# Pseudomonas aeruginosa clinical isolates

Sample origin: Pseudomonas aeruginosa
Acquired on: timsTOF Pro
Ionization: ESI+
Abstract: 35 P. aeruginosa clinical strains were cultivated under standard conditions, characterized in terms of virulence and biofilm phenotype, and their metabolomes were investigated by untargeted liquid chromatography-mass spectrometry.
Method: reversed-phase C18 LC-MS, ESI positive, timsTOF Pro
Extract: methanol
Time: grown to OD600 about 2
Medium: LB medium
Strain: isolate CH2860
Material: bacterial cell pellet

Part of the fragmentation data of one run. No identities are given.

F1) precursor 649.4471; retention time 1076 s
136.0746:0.09;165.9277:0.05;194.1197:0.06;215.1223:0.15;242.9223:0.05;312.8754:0.06;320.2530:0.13;352.2395:0.10;367.8757:0.08;411.1745:0.14;448.0297:0.06;480.0681:0.06;511.2296:0.04;649.4476:1.00

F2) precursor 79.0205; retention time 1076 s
45.9850:0.08;46.9967:0.03;51.0211:0.08;61.0110:0.11;62.9889:0.09;63.9969:1.00;79.0223:0.18

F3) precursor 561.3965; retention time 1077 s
59.0484:0.04;70.0645:0.04;81.0719:0.06;83.0839:0.06;114.0670:0.05;133.0892:0.03;149.0946:0.03;156.9569:0.04;174.1263:0.04;194.1190:0.04;198.0779:0.04;220.9333:0.04;226.9516:0.06;378.6695:0.05;403.2236:0.03;525.8658:0.04;531.9036:0.03;561.3953:1.00

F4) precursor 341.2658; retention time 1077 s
84.9712:0.08;91.0581:0.09;105.0385:0.04;105.0712:0.04;107.0866:0.11;217.0882:0.10;236.9117:0.05;341.2665:1.00

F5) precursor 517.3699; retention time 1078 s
91.0567:0.05;108.9548:0.05;181.9495:0.03;182.0982:0.02;189.1014:0.05;282.0968:0.02;318.2307:0.03;320.9572:0.02;337.2811:0.03;450.2326:0.02;461.3575:0.03;469.3009:0.05;515.4395:0.02;517.3705:1.00

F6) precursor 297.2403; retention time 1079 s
57.0689:0.27;58.0640:0.33;74.0958:0.18;90.9754:0.15;92.9804:0.25;99.0427:0.27;101.0032:0.17;124.1227:0.33;130.9829:0.26;133.1020:0.20;142.9397:0.43;151.1099:0.21;153.1322:0.22;156.9547:0.19;157.0884:0.23;167.1438:0.19;256.2641:0.33;297.2390:1.00

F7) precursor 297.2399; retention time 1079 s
57.0701:0.37;70.9777:0.50;84.0783:0.61;85.0276:0.48;86.0991:0.48;90.9774:0.73;91.9796:0.66;97.0673:0.44;125.0952:0.26;142.1617:0.47;164.0307:0.40;169.0647:0.53;203.1834:0.34;261.2220:0.35;297.2370:1.00

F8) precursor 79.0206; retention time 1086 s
46.9926:0.04;50.9880:0.05;61.0093:0.16;62.0171:0.12;62.9895:0.16;63.9969:1.00;65.4782:0.05;79.0210:0.44

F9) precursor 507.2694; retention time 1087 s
120.0812:0.15;120.9673:0.11;165.1112:0.08;184.9844:0.09;189.0434:0.10;194.1176:0.10;195.0036:1.00;200.9565:0.11;251.1538:0.08;257.2483:0.05;269.0542:0.06;313.2758:0.38;326.9058:0.06;408.3628:0.09;505.3454:0.08;507.2709:0.29

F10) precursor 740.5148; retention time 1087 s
56.0609:0.14;68.0561:0.14;69.0692:0.10;71.0835:0.11;81.0686:0.10;97.0687:0.11;118.9194:0.12;120.9665:0.23;145.9973:0.12;164.0085:1.00;165.1111:0.15;226.9528:0.10;446.8400:0.10;577.5114:0.15;578.5312:0.10;600.4983:0.14;698.4760:0.14;740.5191:0.38

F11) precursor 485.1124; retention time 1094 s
58.0714:0.06;71.0844:0.06;80.9494:0.09;110.0688:0.07;123.8910:0.07;129.0545:0.07;133.0862:0.06;148.0570:0.05;156.9535:0.06;174.0961:0.05;194.9391:0.05;195.1233:0.05;199.1272:0.06;280.8912:0.05;313.2738:0.18;314.2752:0.11;465.3306:0.05;485.1115:1.00

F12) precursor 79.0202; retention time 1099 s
46.9927:0.04;61.0096:0.19;62.9891:0.08;63.9975:1.00;64.9747:0.09;65.4797:0.08;77.0383:0.05;79.0202:0.77

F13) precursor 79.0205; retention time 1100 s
45.9868:0.05;61.0095:0.35;62.0181:0.20;63.9973:1.00;65.0010:0.03;79.0209:0.42

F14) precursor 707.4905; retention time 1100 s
57.0690:0.13;67.0540:0.10;80.9492:0.10;149.0195:0.08;175.0353:0.07;180.1004:0.07;199.1672:0.09;216.9096:0.14;216.9236:0.10;233.0996:0.10;240.9140:0.09;253.2545:0.06;379.8232:0.09;388.9487:0.10;542.7861:0.10;565.5073:0.08;619.3453:0.07;707.4874:1.00

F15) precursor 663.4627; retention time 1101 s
57.0674:0.07;70.0669:0.10;136.0618:0.08;146.0970:0.05;156.9529:0.10;207.0261:0.08;226.9545:0.06;244.8873:0.09;298.8596:0.06;306.1452:0.05;316.8206:0.09;352.2408:0.05;383.9826:0.07;521.4193:0.11;591.5560:0.05;600.2941:0.10;612.9088:0.05;663.4651:1.00

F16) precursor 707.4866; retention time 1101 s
90.9757:0.16;131.0846:0.05;158.9637:0.04;171.0613:0.08;286.9132:0.09;318.9529:0.06;346.8409:0.06;352.9019:0.05;368.0711:0.05;376.8480:0.06;376.9579:0.05;441.0034:0.06;538.7778:0.08;563.4970:0.05;564.5026:0.07;628.8127:0.06;666.3066:0.07;707.4890:1.00

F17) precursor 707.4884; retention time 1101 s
64.9772:0.08;80.9463:0.08;89.0606:0.11;156.9585:0.08;158.9624:0.07;164.1050:0.11;186.9145:0.09;226.9522:0.07;322.8556:0.08;325.0044:0.07;366.8305:0.10;496.8937:0.05;564.4962:0.06;565.5239:0.09;566.5308:0.05;612.6719:0.06;705.6239:0.06;707.4871:1.00

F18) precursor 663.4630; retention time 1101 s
82.9447:0.04;123.0412:0.05;125.0413:0.06;129.9870:0.04;135.0948:0.05;140.9604:0.05;142.9367:0.07;147.1151:0.04;158.9645:0.04;216.1716:0.04;218.2015:0.05;333.1522:0.04;391.2050:0.04;440.8978:0.06;486.8658:0.04;521.4184:0.07;661.4009:0.06;663.4636:1.00

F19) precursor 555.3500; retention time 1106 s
45.0321:0.09;89.0612:0.08;90.9764:0.11;133.0869:0.10;137.0581:0.06;165.1123:0.08;168.0834:0.08;199.1319:0.06;200.1263:0.06;211.1311:0.16;216.9233:0.07;239.1633:0.13;245.1209:0.06;357.1919:0.19;359.1958:0.06;409.2901:0.09;410.3014:0.18;555.3490:1.00

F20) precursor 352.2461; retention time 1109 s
61.0095:0.19;81.0178:1.00;82.0203:0.08;82.9435:0.07;83.0867:0.07;94.0273:0.23;109.0532:0.06;122.0598:0.11;123.0639:0.10;165.1140:0.06;169.1395:0.06;192.1025:0.13;193.1015:0.09;194.1145:0.56;210.1118:0.10;214.9136:0.06;216.0656:0.06;291.1664:0.09

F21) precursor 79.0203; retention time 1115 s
46.9927:0.12;48.9745:0.12;62.0176:0.14;63.9970:1.00;79.0188:0.22

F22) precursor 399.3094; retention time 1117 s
55.0550:0.03;81.0186:0.03;136.0726:0.03;166.1184:0.04;217.1057:0.03;221.9807:0.03;256.2083:0.03;270.1103:0.02;380.3117:0.03;381.3183:0.03;397.3611:0.04;399.3085:1.00

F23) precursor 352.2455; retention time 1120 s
61.0100:0.10;80.9488:0.09;81.0176:0.87;82.0200:0.07;90.9758:0.07;94.0251:0.35;108.0431:0.08;122.0561:0.08;123.0806:0.07;136.0731:0.10;150.0889:0.20;158.9646:0.12;165.1129:0.31;192.1067:0.06;194.1154:1.00;195.1163:0.12;197.1797:0.06;203.1394:0.06

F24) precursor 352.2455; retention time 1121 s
61.0093:0.18;80.9468:0.08;81.0182:1.00;90.9760:0.18;94.0269:0.20;101.0426:0.13;109.0503:0.08;113.0780:0.23;121.0708:0.06;122.0588:0.07;132.9867:0.07;150.0901:0.28;156.9542:0.11;157.1057:0.07;165.1130:0.30;194.1155:0.61;210.1098:0.12;216.9211:0.09

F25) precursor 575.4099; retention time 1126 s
57.0688:0.07;69.0695:0.08;110.0734:0.05;165.1091:0.04;176.0619:0.06;213.1659:0.06;221.9266:0.07;318.8492:0.04;324.9064:0.06;326.2058:0.05;355.2788:0.05;370.0309:0.05;429.2175:0.04;442.8204:0.04;475.2099:0.04;475.7404:0.08;484.8688:0.04;575.4127:1.00

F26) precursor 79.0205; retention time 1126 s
61.0100:0.14;62.0186:0.06;62.9897:0.10;63.9970:1.00;68.9811:0.06;79.0213:0.20

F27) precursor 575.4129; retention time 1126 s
57.0692:0.12;67.0529:0.09;81.0692:0.08;84.0434:0.08;85.1018:0.07;101.0015:0.11;116.0704:0.07;135.1191:0.11;142.9383:0.13;162.0530:0.11;211.1420:0.07;226.9502:0.07;258.9131:0.05;265.2506:0.05;375.2007:0.04;460.7641:0.05;474.7354:0.10;575.4141:1.00

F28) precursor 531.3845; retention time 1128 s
55.0543:0.08;90.9803:0.10;115.0396:0.10;158.9642:0.07;191.1071:0.09;195.0047:0.14;198.9731:0.05;216.9810:0.05;229.1519:0.04;275.1468:0.07;327.9504:0.04;340.2896:0.04;437.2043:0.14;469.3250:0.09;531.3878:1.00

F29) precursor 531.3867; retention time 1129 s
80.9471:0.03;115.0350:0.08;127.0874:0.08;132.9899:0.05;156.9598:0.04;195.0042:0.54;198.9775:0.07;199.9796:0.08;200.9498:0.04;218.9390:0.05;226.9507:0.06;259.0913:0.10;307.2209:0.06;339.2903:0.16;361.2688:0.04;531.3856:1.00

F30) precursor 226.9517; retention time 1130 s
72.0814:0.10;72.9347:0.07;76.9917:0.12;79.0569:0.06;90.9762:1.00;100.9722:0.06;102.0899:0.06;157.9583:0.06;176.1243:0.07;189.1216:0.08

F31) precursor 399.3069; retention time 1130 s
81.0177:0.23;94.0262:0.08;136.0770:0.10;170.0884:0.09;174.0910:0.09;180.8978:0.07;193.1119:0.10;194.1145:0.08;199.0769:0.14;204.0626:0.10;246.1286:0.14;380.3183:0.08;399.3066:1.00

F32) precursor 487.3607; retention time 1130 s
80.9498:0.07;82.9453:0.07;95.0837:0.06;135.1040:0.10;136.0845:0.05;137.1336:0.06;140.0674:0.05;150.0982:0.06;155.0131:0.07;163.1506:0.07;164.9210:0.07;165.1138:0.06;166.0739:0.07;224.9424:0.12;313.2718:0.08;314.2776:0.23;369.2167:0.09;487.3606:1.00

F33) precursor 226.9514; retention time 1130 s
55.0544:0.11;90.9762:1.00;102.9706:0.07;124.9677:0.06;129.0620:0.12;132.9652:0.10;140.0038:0.09;146.9952:0.10;148.0951:0.13;158.9624:0.12;183.9368:0.10;187.1907:0.04;198.0167:0.07;207.0894:0.06;209.1312:0.08;211.0591:0.05

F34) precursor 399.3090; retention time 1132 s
84.0870:0.09;129.9910:0.05;166.1186:0.10;174.9608:0.05;206.8954:0.05;208.1080:0.08;383.1752:0.05;399.3101:1.00

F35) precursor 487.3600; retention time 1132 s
58.0727:0.05;80.9463:0.08;83.0863:0.08;84.9631:0.06;90.9781:0.13;98.9846:0.13;113.1349:0.07;155.0098:0.18;156.9566:0.06;162.1290:0.07;165.1146:0.08;224.9413:0.07;252.9704:0.06;313.2767:0.07;314.2795:0.15;315.2782:0.07;374.2025:0.06;487.3588:1.00

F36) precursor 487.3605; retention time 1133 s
80.9464:0.06;80.9727:0.11;83.0850:0.16;86.0959:0.10;94.0264:0.11;132.9920:0.16;155.0101:0.15;156.0154:0.11;156.9556:0.12;158.0914:0.09;188.0149:0.11;222.1440:0.09;226.9557:0.13;313.2722:0.12;314.2751:0.18;315.2805:0.08;318.9886:0.06;487.3603:1.00

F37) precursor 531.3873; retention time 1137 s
119.0478:0.09;135.0044:0.10;158.9650:0.17;163.0359:0.08;195.0031:0.09;198.9775:0.06;199.9792:0.05;216.8594:0.07;256.0507:0.05;286.1573:0.05;437.2094:0.06;438.2065:0.04;464.1830:0.06;502.4457:0.06;529.4526:0.07;531.3854:1.00

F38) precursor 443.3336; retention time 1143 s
69.0639:0.11;72.0434:0.08;80.9479:0.06;125.1307:0.10;142.0796:0.07;172.1183:0.07;173.8287:0.05;178.1281:0.05;179.1084:0.09;191.0031:0.08;295.2322:0.05;309.0362:0.08;339.1894:0.04;428.3228:0.10;443.3344:1.00

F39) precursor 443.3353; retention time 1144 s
68.0486:0.10;69.0695:0.08;82.9449:0.11;111.0543:0.06;157.0902:0.13;175.0318:0.06;197.1201:0.08;244.1275:0.15;258.9120:0.15;309.0309:0.07;443.3338:1.00

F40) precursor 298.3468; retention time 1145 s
58.0651:0.06;74.0952:0.09;83.0840:0.11;84.0793:0.11;128.0629:0.10;180.0882:0.05;256.2717:0.10;298.3445:1.00

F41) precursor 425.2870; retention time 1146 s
148.9282:0.10;171.1026:0.08;185.1661:0.07;189.0260:0.06;219.2148:0.11;255.2332:0.10;301.1366:0.08;425.2868:1.00

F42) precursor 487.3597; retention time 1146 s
64.9762:0.08;80.9476:0.17;82.9454:0.18;90.9752:0.26;156.9529:0.06;165.1116:0.07;194.1140:0.30;214.9133:0.07;216.9235:0.09;224.9386:0.13;226.9501:0.25;326.1930:0.11;394.8253:0.09;487.3615:1.00

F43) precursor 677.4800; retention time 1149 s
70.0653:0.05;90.9756:0.05;156.9529:0.09;162.9426:0.06;175.0335:0.05;194.1148:0.12;336.8445:0.04;347.1844:0.05;348.8776:0.04;352.1537:0.03;430.2829:0.04;435.2221:0.04;489.2063:0.04;526.8542:0.04;528.7338:0.05;577.5156:0.04;660.3734:0.04;677.4778:1.00

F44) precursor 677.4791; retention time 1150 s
80.9473:0.04;82.9437:0.09;94.0277:0.07;102.0565:0.07;133.9900:0.05;165.1103:0.03;194.1188:0.07;200.9513:0.04;210.1117:0.05;232.8966:0.05;282.9144:0.04;288.9217:0.05;342.8447:0.04;388.8092:0.04;476.0139:0.07;496.7961:0.06;543.3633:0.05;677.4773:1.00

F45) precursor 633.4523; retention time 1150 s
81.0700:0.03;83.0867:0.04;90.9767:0.12;156.9593:0.03;175.0356:0.03;208.9467:0.03;224.9403:0.07;226.9516:0.20;240.9187:0.04;292.8588:0.02;292.9335:0.03;294.9327:0.03;303.1572:0.03;305.1779:0.03;305.2163:0.03;311.0265:0.03;456.3614:0.03;633.4525:1.00

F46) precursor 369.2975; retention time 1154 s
81.0703:0.03;90.9758:0.03;96.9219:0.10;96.9914:0.11;98.9908:0.04;109.0992:0.04;113.0784:0.04;118.0308:0.04;120.0900:0.05;128.9546:0.05;158.9638:0.04;176.0676:0.03;192.9746:0.04;197.9532:0.03;211.1136:0.04;254.0743:0.03;311.1581:0.04;369.2974:1.00

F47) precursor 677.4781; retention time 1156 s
98.0984:0.12;117.0909:0.12;120.9660:0.07;176.0659:0.07;194.1173:0.08;200.9530:0.13;215.0679:0.10;268.9638:0.08;287.0993:0.07;306.2000:0.10;306.8563:0.08;325.2731:0.10;351.1795:0.08;456.2281:0.07;519.8670:0.06;525.7766:0.08;675.5575:0.07;677.4799:1.00

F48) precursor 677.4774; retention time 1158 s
70.0642:0.11;90.9770:0.11;158.9640:0.08;163.0007:0.11;165.1105:0.14;167.9776:0.16;185.1363:0.10;194.1151:0.08;216.9256:0.07;239.1587:0.09;247.1120:0.10;266.8687:0.08;282.9033:0.10;290.1805:0.11;350.8863:0.07;369.8108:0.08;569.8007:0.08;677.4806:1.00

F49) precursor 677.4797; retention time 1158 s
64.9773:0.04;90.9762:0.12;106.9494:0.06;142.9378:0.05;158.9665:0.04;162.9445:0.06;188.9642:0.06;216.9235:0.05;226.9568:0.06;240.9160:0.05;262.8974:0.05;347.2923:0.05;404.9689:0.04;606.8088:0.04;624.8073:0.04;640.5073:0.04;675.6647:0.05;677.4785:1.00

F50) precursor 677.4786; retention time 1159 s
90.0618:0.09;96.0922:0.12;108.0443:0.07;135.0021:0.06;138.0545:0.09;149.0200:0.07;158.9657:0.07;184.0730:0.12;195.1189:0.06;200.9506:0.09;232.1102:0.08;278.8906:0.09;290.9115:0.06;349.2313:0.06;424.8950:0.07;534.4180:0.06;675.7874:0.06;677.4756:1.00

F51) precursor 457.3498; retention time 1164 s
106.0642:0.04;120.9877:0.02;156.9520:0.02;184.9833:0.04;204.0969:0.02;205.1052:0.02;216.1401:0.03;222.1300:0.01;233.2173:0.02;249.9359:0.03;274.1571:0.02;284.2197:0.02;428.2678:0.02;457.3498:1.00

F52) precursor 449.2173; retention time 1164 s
100.1183:0.04;106.9509:0.06;145.1013:0.04;152.1539:0.04;240.0944:0.04;264.1490:0.03;449.2188:1.00

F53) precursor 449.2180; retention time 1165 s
70.0642:0.09;90.9760:0.05;164.9268:0.05;192.1007:0.05;195.0993:0.03;207.1222:0.02;210.1117:0.04;219.9214:0.03;223.1533:0.03;233.1206:0.05;243.9476:0.02;349.8272:0.05;449.2166:1.00

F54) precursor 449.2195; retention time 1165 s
45.0314:0.04;73.0471:0.06;82.9425:0.02;90.9784:0.06;108.9473:0.03;129.9878:0.03;158.0943:0.04;196.9789:0.04;197.1185:0.03;291.2246:0.05;312.0385:0.02;315.1381:0.03;389.2238:0.04;420.3584:0.02;447.2883:0.02;449.2175:1.00

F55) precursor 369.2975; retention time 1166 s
96.9939:0.23;117.0569:0.13;120.0830:0.14;124.0878:0.18;156.9544:0.08;165.0959:0.08;174.9982:0.10;202.1237:0.17;210.1116:0.14;232.8979:0.10;233.0902:0.12;369.2978:1.00

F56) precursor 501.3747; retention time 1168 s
86.0958:0.09;90.9779:0.14;128.9563:0.09;158.9657:0.09;159.9671:0.08;194.1155:0.06;205.0781:0.07;212.1538:0.08;227.0399:0.06;501.3744:1.00

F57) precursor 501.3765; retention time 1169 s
90.9764:0.18;96.0565:0.05;159.0430:0.06;162.0478:0.04;232.0883:0.05;249.1413:0.11;501.3737:1.00

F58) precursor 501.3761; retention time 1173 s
69.0447:0.12;90.9773:0.28;121.0692:0.09;132.9847:0.11;144.9330:0.06;196.1182:0.08;228.9564:0.17;501.3766:1.00

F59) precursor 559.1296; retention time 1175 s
128.9530:0.07;164.9230:0.06;172.1117:0.05;187.0403:0.07;198.1292:0.05;208.0313:0.07;216.1649:0.09;226.9511:0.06;283.1323:0.05;288.9222:0.08;319.2215:0.05;322.8690:0.04;339.2183:0.04;361.2291:0.05;528.7960:0.05;541.1123:0.07;543.4733:0.06;559.1306:1.00

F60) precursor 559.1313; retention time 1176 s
97.1009:0.03;159.9650:0.02;210.1068:0.03;216.9192:0.03;218.9169:0.03;225.0632:0.02;226.9520:0.03;240.1733:0.02;252.1782:0.02;270.9933:0.02;286.9026:0.02;299.0132:0.03;358.0797:0.02;446.3741:0.03;557.2711:0.02;557.3387:0.02;557.4063:0.03;559.1323:1.00

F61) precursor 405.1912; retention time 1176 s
134.0203:0.09;156.9555:0.14;184.9850:0.04;190.1155:0.14;255.7851:0.04;270.1379:0.10;357.2614:0.04;405.1908:1.00

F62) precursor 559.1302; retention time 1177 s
74.0494:0.01;75.0427:0.01;89.0597:0.02;90.9785:0.01;134.9473:0.01;158.9640:0.03;183.1053:0.01;216.9219:0.01;218.9174:0.01;224.0625:0.01;225.0620:0.01;226.9549:0.01;228.9570:0.01;266.0165:0.01;269.0020:0.01;313.2764:0.01;357.0633:0.01;559.1310:1.00

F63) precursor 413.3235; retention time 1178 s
60.0502:0.08;80.9475:0.09;82.9450:0.09;89.0603:0.11;90.9771:0.07;101.0708:0.10;106.0630:0.09;136.9317:0.08;137.0582:0.06;184.9891:0.10;186.1265:0.06;215.0858:0.08;256.0831:0.04;257.1427:0.08;345.1582:0.07;396.2526:0.06;413.3241:1.00

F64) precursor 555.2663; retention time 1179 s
73.0456:0.66;90.9773:0.14;124.9390:0.17;133.0858:0.18;158.9736:0.14;191.0004:0.20;198.9738:1.00;207.0318:0.61;208.0337:0.43;223.0647:0.61;225.0461:0.21;226.9501:0.18;245.1155:0.14;265.0178:0.25;281.0529:0.31;355.0704:0.61;463.2206:0.61;555.2665:0.95

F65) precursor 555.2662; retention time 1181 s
45.0143:0.12;89.0573:0.09;90.9765:0.28;124.9384:0.34;145.9596:0.09;156.9533:0.20;158.9635:0.13;198.9739:0.82;215.0646:0.10;226.9528:0.20;232.2080:0.14;266.9951:0.15;284.1776:0.10;292.9288:0.11;355.0736:0.08;463.2195:0.21;464.2256:0.10;555.2648:1.00

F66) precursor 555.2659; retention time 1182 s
73.0455:0.10;87.0426:0.14;90.9764:0.28;133.0521:0.09;142.9473:0.09;144.0810:0.09;145.9611:0.08;198.9733:0.48;208.0373:0.08;216.9226:0.25;226.9508:0.31;283.0405:0.11;299.0653:0.09;327.2035:0.11;355.0699:0.14;463.2226:0.21;464.2282:0.21;555.2667:1.00

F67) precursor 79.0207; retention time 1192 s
46.9938:0.16;48.9716:0.11;61.0112:0.08;62.0198:0.10;63.9967:1.00;79.0204:0.15

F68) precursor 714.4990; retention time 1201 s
57.0698:0.17;64.9771:0.08;68.0571:0.09;109.1023:0.06;120.9673:0.21;135.0025:0.07;158.9617:0.07;164.0083:1.00;182.0189:0.07;202.9341:0.06;260.9493:0.07;415.2266:0.06;551.5024:0.08;553.5196:0.06;573.4762:0.07;574.4886:0.10;671.4638:0.22;714.4992:0.38

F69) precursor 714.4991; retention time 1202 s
55.0533:0.09;57.0689:0.23;67.0537:0.08;71.0842:0.22;90.9772:0.18;120.9666:0.39;156.9512:0.10;164.0089:1.00;226.9532:0.09;384.9158:0.08;551.5021:0.40;573.4780:0.30;574.4833:0.12;591.5020:0.10;671.4595:0.29;672.4579:0.10;673.4637:0.08;714.4980:0.26

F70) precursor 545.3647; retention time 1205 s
80.9461:0.10;81.0678:0.04;111.0457:0.03;140.0655:0.06;142.9376:0.05;158.0961:0.05;159.1342:0.07;213.1163:0.04;215.0622:0.04;216.9235:0.05;226.9503:0.05;277.9748:0.03;282.9023:0.04;343.2077:0.05;407.3006:0.05;411.1682:0.05;529.4583:0.05;545.3673:1.00

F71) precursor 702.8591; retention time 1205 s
80.9501:0.06;85.0998:0.10;90.9759:0.68;133.0855:0.07;152.9477:0.11;156.9560:0.08;156.9862:0.07;158.9622:0.07;177.1129:0.07;226.9515:1.00;227.9552:0.06;292.1330:0.06;292.9278:0.07;294.9345:0.08;307.2453:0.06;362.9209:0.09;362.9361:0.09;424.1806:0.06

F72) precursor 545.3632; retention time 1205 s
67.0520:0.03;70.0640:0.08;80.9470:0.20;133.0861:0.12;202.1555:0.03;206.8980:0.05;216.9234:0.12;224.9502:0.05;226.9505:0.05;262.1713:0.04;350.8902:0.03;352.8803:0.03;402.3153:0.04;424.3965:0.03;427.2780:0.05;487.1258:0.03;516.4399:0.07;545.3672:1.00

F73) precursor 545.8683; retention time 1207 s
57.0332:0.07;85.0266:0.07;90.9765:0.09;149.0161:0.04;164.1051:0.04;240.1384:0.05;264.9331:0.06;267.1396:0.04;268.1698:0.07;287.1507:0.07;338.9593:0.06;342.8541:0.04;388.2412:0.06;411.2728:0.06;526.3770:0.06;528.4176:0.05;543.3527:0.06;545.8673:1.00

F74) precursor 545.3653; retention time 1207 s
81.0183:0.06;122.0696:0.03;161.9613:0.04;162.9433:0.02;185.0767:0.07;227.7375:0.03;273.1052:0.04;280.2057:0.04;282.8979:0.03;290.9228:0.04;297.2000:0.05;317.9315:0.03;417.1740:0.05;462.8738:0.03;523.7840:0.04;527.3544:0.06;543.3802:0.02;545.3647:1.00
